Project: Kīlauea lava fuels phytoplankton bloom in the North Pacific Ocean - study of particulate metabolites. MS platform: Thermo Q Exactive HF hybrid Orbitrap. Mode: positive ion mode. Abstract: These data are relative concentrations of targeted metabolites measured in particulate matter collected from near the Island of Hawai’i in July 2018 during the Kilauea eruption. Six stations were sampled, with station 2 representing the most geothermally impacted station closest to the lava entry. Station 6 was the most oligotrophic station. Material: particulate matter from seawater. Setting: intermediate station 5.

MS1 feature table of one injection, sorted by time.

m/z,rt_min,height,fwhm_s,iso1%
167.5485,2.36,9.9e4,7,-
147.6415,2.36,9.8e4,3,-
148.5722,2.36,9.0e4,3,-
133.0856,2.36,8.2e4,4,-
96.9614,2.36,6.8e4,126,-
208.5750,2.36,6.3e4,15,-
171.1016,2.36,6.2e4,17,-
117.0671,2.36,5.8e4,3,-
111.5221,2.36,5.7e4,5,-
119.0716,2.36,5.3e4,3,-
155.9747,2.36,4.5e4,79,-
187.1264,2.36,3.9e4,4,-
171.0434,2.36,3.8e4,16,-
370.0664,2.36,3.6e4,10,-
135.9455,2.36,3.6e4,32,-
134.0934,2.36,3.7e5,3,13
121.0952,2.36,1.9e5,3,-
146.0918,2.36,1.4e5,3,-
181.1274,2.36,9.7e4,3,-
114.9645,2.36,6.0e4,162,-
119.0701,2.36,5.6e4,3,-
124.0395,2.36,5.0e4,19,-
132.0778,2.36,4.7e4,3,-
315.0954,2.36,3.9e4,15,-
173.9595,2.36,3.8e4,27,-
97.0289,2.36,3.7e4,19,-
153.0546,2.36,3.6e4,64,-
141.0545,2.36,3.4e4,73,-
152.9472,2.36,3.4e4,62,-
227.2006,2.36,3.3e4,12,-
187.1145,2.36,3.3e4,3,-
102.0135,2.37,1.8e5,179,-
118.0733,2.37,1.1e5,3,-
180.5746,2.37,6.5e4,6,-
159.9619,2.37,6.0e4,12,-
119.0796,2.37,5.0e4,3,-
239.0335,2.37,4.3e4,19,-
94.0736,2.37,3.7e4,2,-
159.5597,2.37,3.6e4,7,-
107.0495,2.37,3.3e4,110,-
